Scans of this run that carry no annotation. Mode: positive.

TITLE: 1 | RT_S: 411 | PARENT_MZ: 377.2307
mz	Int.
105.069	0.04
112.018	0.06
117.069	0.04
125.065	0.05
175.146	0.04
199.145	0.05
253.143	0.05
299.189	0.04
309.200	0.05
310.212	0.04
316.172	0.05
321.195	0.04
341.252	0.04
375.151	0.04
375.254	0.11
377.229	1.00

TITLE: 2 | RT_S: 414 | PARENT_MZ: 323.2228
mz	Int.
105.045	0.07
111.043	0.06
119.084	0.06
121.102	0.10
135.117	0.05
136.077	0.06
137.062	0.20
138.064	0.06
140.982	0.06
145.051	0.05
149.024	0.06
167.110	0.05
175.115	0.05
179.109	0.10
205.147	0.06
207.174	0.05
208.185	0.07
215.123	0.07
231.170	0.10
235.202	0.05
245.866	0.06
249.182	0.22
250.189	0.11
261.205	0.06
263.197	0.06
265.102	0.06
272.050	0.06
274.174	0.07
277.179	1.00
278.181	0.20
279.216	0.06
305.248	0.14
306.264	0.06
321.180	0.97
321.241	0.94
323.220	0.09

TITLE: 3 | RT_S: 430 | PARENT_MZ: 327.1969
mz	Int.
115.058	0.05
123.083	0.04
131.086	0.10
145.105	0.04
155.088	0.05
155.113	0.06
169.097	0.04
173.135	0.05
183.118	0.05
187.154	0.07
191.148	0.07
207.137	0.05
211.062	0.04
211.143	0.05
230.139	0.06
233.189	0.04
237.869	0.05
243.125	0.04
243.907	0.04
255.216	0.04
267.268	0.05
285.280	0.14
286.315	0.05
287.121	0.04
287.313	0.04
293.227	0.04
307.300	0.05
310.171	0.04
325.021	0.04
325.186	0.04
325.228	0.04
325.285	0.07
327.198	1.00

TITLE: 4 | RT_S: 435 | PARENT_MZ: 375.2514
mz	Int.
108.085	0.05
122.103	0.07
130.078	0.05
133.069	0.05
149.092	0.06
164.977	0.04
192.189	0.07
218.921	0.07
228.196	0.05
235.077	0.07
235.132	0.06
241.109	0.05
298.343	0.06
305.189	0.07
309.183	0.05
328.914	0.05
331.260	0.05
347.202	0.06
373.185	0.05
375.250	1.00

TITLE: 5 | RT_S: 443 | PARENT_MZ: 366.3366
mz	Int.
136.970	0.08
149.133	0.06
154.058	0.06
155.013	0.06
166.031	0.08
175.018	0.07
182.195	0.07
184.205	0.08
229.041	0.07
235.059	0.07
235.128	0.37
236.127	0.07
252.231	0.24
253.237	0.14
254.251	0.10
255.101	0.07
257.184	0.06
259.125	0.07
259.205	0.06
261.215	0.08
268.264	0.07
270.248	0.08
271.247	0.12
277.178	0.07
282.261	0.07
290.146	0.06
303.044	0.06
303.144	0.07
319.262	0.06
324.161	0.11
324.317	0.07
325.225	0.08
326.202	0.07
344.736	0.06
364.212	0.07
366.333	1.00

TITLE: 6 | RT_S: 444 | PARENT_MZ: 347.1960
mz	Int.
145.095	0.04
151.152	0.06
157.099	0.05
160.069	0.05
199.039	0.05
215.173	0.04
222.115	0.05
239.227	0.04
267.163	0.04
281.900	0.04
307.275	0.04
327.216	0.04
329.210	0.05
341.181	0.06
345.155	0.03
345.243	0.11
347.196	1.00

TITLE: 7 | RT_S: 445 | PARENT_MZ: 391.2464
mz	Int.
91.057	0.03
149.026	0.04
161.056	0.04
175.149	0.04
191.065	0.04
207.065	0.04
239.172	0.03
244.084	0.03
247.144	0.05
259.125	0.05
262.177	0.15
263.123	0.04
263.185	0.02
290.248	0.03
325.386	0.05
335.155	0.03
345.175	0.03
345.228	0.03
369.201	0.04
371.227	0.03
388.240	0.03
388.320	0.03
389.178	0.05
389.237	0.03
389.299	0.04
391.245	1.00

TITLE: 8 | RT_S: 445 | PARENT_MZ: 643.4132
mz	Int.
110.974	0.04
135.117	0.04
137.058	0.04
142.974	0.05
143.083	0.04
193.051	0.03
204.040	0.04
219.070	0.04
242.055	0.04
289.137	0.04
291.185	0.03
301.176	0.05
319.224	0.23
320.226	0.06
331.217	0.04
341.178	1.00
342.180	0.20
343.175	0.04
343.208	0.04
344.223	0.03
347.193	0.37
347.257	0.04
348.199	0.05
348.271	0.05
349.204	0.06
349.289	0.04
359.193	0.09
373.196	0.04
391.240	0.05
392.266	0.04
413.144	0.04
419.210	0.04
479.791	0.04
495.343	0.04
511.282	0.04
639.391	0.04

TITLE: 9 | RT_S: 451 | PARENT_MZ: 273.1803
mz	Int.
95.091	0.04
109.104	0.04
125.094	0.03
139.109	0.03
160.140	0.04
209.192	0.03
211.202	0.04
212.207	0.09
213.213	0.04
214.213	0.04
218.214	0.03
221.152	0.03
223.110	0.04
229.216	0.20
230.218	0.27
231.225	0.07
247.227	0.04
248.228	0.03
253.216	0.04
271.081	0.03
271.122	0.08
271.213	0.03
271.315	0.05
273.180	1.00

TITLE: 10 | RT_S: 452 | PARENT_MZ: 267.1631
mz	Int.
80.051	0.05
95.087	0.07
103.075	0.05
105.069	0.06
109.099	0.07
111.138	0.05
117.092	0.07
121.098	0.11
123.116	0.06
131.106	0.11
133.038	0.06
134.101	0.05
135.113	0.06
137.133	0.07
147.128	0.07
155.952	0.07
191.182	0.06
193.202	0.04
196.183	0.07
202.921	0.05
207.128	0.06
209.195	0.05
211.204	0.24
211.261	0.06
223.217	0.06
229.216	1.00
244.872	0.06
245.149	0.09
247.227	0.08
267.165	0.11

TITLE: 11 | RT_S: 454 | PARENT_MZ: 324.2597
mz	Int.
113.986	0.19
138.032	0.29
151.084	0.29
155.043	0.22
222.136	0.24
222.923	0.24
245.071	0.21
267.184	0.29
283.130	0.20
284.297	0.18
286.187	0.34
286.315	0.22
289.249	0.20
305.154	0.19
317.179	0.25
322.344	0.41
324.256	1.00

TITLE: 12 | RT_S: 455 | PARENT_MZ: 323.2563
mz	Int.
102.104	0.04
111.081	0.03
122.123	0.03
126.136	0.04
137.133	0.04
151.071	0.03
165.122	0.03
169.105	0.04
181.126	0.03
194.100	0.03
203.012	0.03
212.090	0.04
221.188	0.03
231.778	0.03
237.083	0.03
243.212	0.03
247.082	0.04
250.050	0.03
262.227	0.03
267.226	0.03
275.184	0.03
277.212	0.03
283.269	0.03
285.171	0.03
286.278	0.03
296.339	0.03
301.155	0.03
303.190	0.04
303.231	0.03
307.150	0.04
308.232	0.03
321.175	0.08
321.251	0.03
323.255	1.00

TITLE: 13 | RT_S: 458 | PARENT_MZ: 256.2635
mz	Int.
63.027	0.02
121.049	0.02
125.056	0.02
183.114	0.02
184.103	0.02
185.231	0.02
190.888	0.02
203.057	0.03
205.193	0.02
206.789	0.02
207.167	0.02
209.195	0.02
213.977	0.02
222.132	0.02
223.207	0.02
238.242	0.02
254.218	0.02
256.263	1.00

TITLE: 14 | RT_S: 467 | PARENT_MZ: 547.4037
mz	Int.
131.003	0.04
140.123	0.04
176.025	0.05
177.165	0.03
183.073	0.04
197.088	0.04
213.076	0.04
221.060	0.03
223.098	0.03
236.167	0.03
237.110	0.04
237.135	0.04
255.234	0.03
266.143	0.03
269.142	0.03
271.157	0.04
281.218	0.03
290.977	0.03
292.899	0.03
293.179	1.00
293.327	0.04
294.180	0.18
295.178	0.04
295.312	0.04
297.169	0.05
311.188	0.60
312.190	0.15
313.194	0.06
329.200	0.09
330.200	0.03
331.220	0.04
401.803	0.03
422.239	0.03
503.245	0.03
511.313	0.03
547.403	0.20

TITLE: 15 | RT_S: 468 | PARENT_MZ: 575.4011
mz	Int.
149.055	0.10
182.086	0.09
185.131	0.10
217.110	0.09
235.095	0.09
257.178	0.10
263.087	0.10
263.226	0.09
268.141	0.09
269.172	0.09
275.117	0.09
279.188	0.09
293.171	0.12
295.182	0.09
297.093	0.09
298.205	0.10
299.197	1.00
300.137	0.08
300.200	0.17
301.175	0.10
302.195	0.10
311.198	0.11
319.208	0.09
324.213	0.08
333.226	0.08
369.190	0.09
442.989	0.12
453.341	0.12
474.382	0.09
505.336	0.08
533.419	0.12
547.401	0.09
549.467	0.08
573.332	0.09
573.859	0.12
575.397	0.61

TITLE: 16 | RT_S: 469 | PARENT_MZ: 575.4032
mz	Int.
135.117	0.04
139.074	0.03
140.071	0.04
155.031	0.04
218.117	0.04
219.208	0.04
238.227	0.03
241.179	0.04
277.203	0.05
278.203	0.04
280.202	0.04
296.222	0.04
297.093	0.03
297.217	0.03
299.195	1.00
300.200	0.23
301.128	0.04
301.173	0.04
314.221	0.04
318.277	0.04
322.153	0.03
323.268	0.04
340.217	0.04
345.220	0.04
354.864	0.03
363.159	0.04
483.341	0.03
488.338	0.03
496.207	0.03
529.341	0.03
532.434	0.04
533.420	0.04
551.422	0.05
568.774	0.04
573.314	0.07
575.400	0.72

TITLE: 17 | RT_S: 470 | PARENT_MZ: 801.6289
mz	Int.
155.108	0.07
171.190	0.06
202.063	0.08
234.912	0.06
243.134	0.07
265.323	0.05
287.866	0.06
293.179	0.62
293.230	0.06
294.181	0.14
295.178	0.11
297.169	0.07
311.188	0.52
312.192	0.12
313.191	0.05
315.171	0.06
320.116	0.05
328.160	0.05
329.199	0.21
351.110	0.06
382.244	0.06
429.254	0.07
463.012	0.08
479.285	0.08
488.290	0.05
534.151	0.05
547.327	0.06
547.404	1.00
548.404	0.45
548.725	0.05
549.399	0.06
551.379	0.07
797.351	0.07
797.428	0.06
798.380	0.05
798.436	0.08

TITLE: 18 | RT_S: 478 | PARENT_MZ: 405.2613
mz	Int.
105.071	0.06
176.979	0.06
237.917	0.08
259.054	0.06
281.180	0.09
287.187	0.06
293.177	0.06
295.215	0.06
299.092	0.06
299.199	0.06
305.160	0.07
306.152	0.07
332.108	0.08
338.193	0.06
339.189	0.07
349.266	0.08
355.088	0.07
357.177	0.08
359.256	0.07
360.192	0.06
362.175	0.05
385.276	0.06
390.324	0.06
399.106	0.09
403.172	0.07
403.245	0.05
405.258	1.00

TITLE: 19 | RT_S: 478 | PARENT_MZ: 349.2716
mz	Int.
130.075	0.03
137.063	0.03
155.812	0.03
169.102	0.02
170.100	0.03
175.149	0.04
199.104	0.02
207.168	0.02
213.128	0.02
220.138	0.04
221.112	0.08
222.121	0.05
237.077	0.04
247.163	0.03
263.226	0.03
265.959	0.03
268.216	0.04
269.100	0.02
277.214	0.02
293.177	0.03
301.214	0.02
305.213	0.07
307.132	0.03
309.150	0.06
310.160	0.03
311.175	0.03
314.253	0.03
325.993	0.04
327.201	0.02
329.257	0.02
333.292	0.02
347.154	0.04
347.254	0.13
347.324	0.03
349.271	1.00

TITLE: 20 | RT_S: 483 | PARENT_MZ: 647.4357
mz	Int.
153.881	0.06
161.051	0.05
169.880	0.06
255.089	0.05
271.102	0.05
277.149	0.05
293.233	0.04
297.179	0.05
309.200	0.05
315.118	0.06
321.174	0.05
321.231	0.05
322.235	0.05
327.222	0.07
333.231	0.05
340.125	0.04
341.205	0.05
342.177	0.04
343.194	1.00
343.297	0.06
344.197	0.15
345.187	0.05
345.244	0.05
361.204	0.10
362.221	0.06
398.173	0.04
433.926	0.05
441.291	0.05
456.283	0.05
465.246	0.05
487.274	0.05
507.244	0.05
583.036	0.05
644.463	0.05
645.323	0.05
647.434	0.08

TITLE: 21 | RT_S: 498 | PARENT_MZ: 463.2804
mz	Int.
133.094	0.91
144.080	1.00
151.077	0.77
163.108	0.93
167.108	0.87
171.023	0.80
193.114	0.75
226.024	0.70
242.275	0.79
248.209	0.64
319.191	0.82
325.207	0.64
327.926	0.82
329.246	0.84
333.281	0.64
354.242	0.63
358.209	0.91
365.272	0.82
373.216	0.73
374.285	0.79
387.170	0.70
389.211	0.68
393.248	0.73
447.197	0.84
452.295	0.84
460.792	0.68

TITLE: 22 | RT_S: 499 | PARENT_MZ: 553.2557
mz	Int.
127.034	0.04
135.113	0.04
151.038	0.05
169.195	0.05
189.160	0.04
206.086	0.05
245.118	0.04
259.087	0.04
293.284	0.05
299.196	0.04
371.227	0.04
394.200	0.04
396.051	0.06
410.221	0.06
419.178	0.09
420.188	0.04
479.250	0.04
486.853	0.04
499.062	0.04
505.247	0.03
516.982	0.04
532.740	0.05
549.326	0.06
550.393	0.04
551.100	0.05
551.152	0.08
551.256	0.05
551.354	0.23
551.488	0.04
553.254	1.00

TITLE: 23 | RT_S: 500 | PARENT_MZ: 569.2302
mz	Int.
158.963	0.10
199.095	0.07
226.956	0.06
261.028	0.06
262.046	0.08
287.231	0.06
345.904	0.06
348.883	0.05
362.921	0.08
364.861	0.05
386.261	0.08
424.450	0.05
424.877	0.05
430.910	0.06
432.929	0.07
436.179	0.06
448.199	0.08
501.884	0.06
534.385	0.05
544.341	0.07
548.272	0.05
549.759	0.05
566.763	0.05
567.241	0.07
567.314	0.05
569.226	1.00

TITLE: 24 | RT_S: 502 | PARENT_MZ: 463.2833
mz	Int.
192.934	0.20
193.084	0.20
214.251	0.22
243.282	0.20
251.196	0.22
266.965	0.24
277.115	0.20
288.203	0.23
323.203	0.23
359.219	0.20
364.090	0.30
389.220	0.26
391.233	0.20
409.495	0.21
410.357	0.20
413.233	0.37
434.331	0.20
461.377	0.23
463.281	1.00

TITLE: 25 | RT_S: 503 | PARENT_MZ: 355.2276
mz	Int.
66.010	0.06
94.123	0.09
107.084	0.07
111.081	0.09
113.074	0.08
151.113	0.08
171.028	0.07
209.131	0.08
220.932	0.15
247.203	0.07
283.181	0.09
288.920	0.08
289.980	0.07
307.194	0.07
308.193	0.07
317.284	0.07
318.291	0.08
325.203	0.08
331.302	0.11
332.308	0.08
332.333	0.07
333.310	0.06
335.292	0.11
336.300	0.07
340.312	0.06
353.164	0.06
353.198	0.08
353.257	0.08
353.290	0.08
355.227	1.00

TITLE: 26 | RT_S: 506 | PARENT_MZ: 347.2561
mz	Int.
100.975	0.03
140.052	0.03
161.056	0.03
179.107	0.03
191.908	0.03
209.037	0.03
231.206	0.03
239.240	0.06
255.226	0.03
261.879	0.03
264.931	0.03
273.213	0.03
286.305	0.03
307.003	0.03
310.293	0.02
333.275	0.03
345.127	0.03
345.150	0.09
345.184	0.03
345.208	0.03
345.306	0.03
347.255	1.00

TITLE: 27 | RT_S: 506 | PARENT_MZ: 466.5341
mz	Int.
125.132	0.09
168.064	0.09
176.028	0.09
177.112	0.07
188.100	0.13
237.142	0.07
240.269	0.09
242.291	0.07
243.938	0.07
257.105	0.08
265.953	0.07
334.184	0.07
377.040	0.14
377.113	0.11
403.981	0.07
421.365	0.07
424.886	0.08
425.210	0.07
427.195	0.07
427.330	0.10
463.275	0.08
463.312	0.07
463.335	0.18
463.781	0.16
464.244	0.06
464.287	0.05
464.343	0.06
464.508	0.09
464.796	0.10
466.535	1.00

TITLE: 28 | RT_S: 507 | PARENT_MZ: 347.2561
mz	Int.
78.989	0.02
97.053	0.03
105.071	0.03
114.934	0.02
125.990	0.02
151.113	0.02
155.874	0.03
234.135	0.02
239.227	0.02
255.117	0.02
271.242	0.02
281.903	0.02
286.308	0.02
295.052	0.02
300.074	0.02
307.191	0.02
308.202	0.02
325.203	0.02
343.064	0.02
345.149	0.02
345.173	0.02
347.255	1.00

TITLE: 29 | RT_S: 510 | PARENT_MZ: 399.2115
mz	Int.
99.046	0.02
116.078	0.02
118.033	0.04
143.992	0.02
156.133	0.02
183.071	0.03
201.103	0.03
211.123	0.03
226.024	0.03
243.066	0.02
248.203	0.02
261.074	0.02
272.924	0.03
273.217	0.02
275.135	0.03
284.090	0.02
301.110	0.03
314.218	0.03
315.168	0.03
321.242	0.02
343.168	0.02
346.809	0.02
362.698	0.02
364.315	0.03
380.354	0.02
381.358	0.02
383.326	0.02
396.277	0.02
396.306	0.03
396.372	0.02
397.178	0.02
397.216	0.02
397.336	0.03
399.213	1.00

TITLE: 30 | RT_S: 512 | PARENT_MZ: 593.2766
mz	Int.
165.094	0.07
188.081	0.08
269.228	0.09
275.049	0.11
320.102	0.10
320.857	0.08
385.242	0.08
420.091	0.10
424.931	0.07
433.191	0.08
434.241	0.08
444.168	0.08
446.335	0.10
447.214	0.08
450.233	0.07
455.298	0.09
456.836	0.08
459.264	0.07
460.218	0.08
461.231	0.10
463.248	0.10
464.208	0.08
488.325	0.10
503.228	0.08
506.233	0.09
510.275	0.07
519.220	0.08
526.281	0.09
533.257	0.37
534.258	0.36
543.757	0.08
557.294	0.09
562.291	0.08
564.241	0.09
584.864	0.09
593.275	1.00

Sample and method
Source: Cyanobacteria
Mass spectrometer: maXis
Preparation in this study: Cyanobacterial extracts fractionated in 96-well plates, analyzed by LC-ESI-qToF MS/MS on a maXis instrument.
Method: LC-ESI-qToF MS/MS, maXis
Project: Cyanobacteria
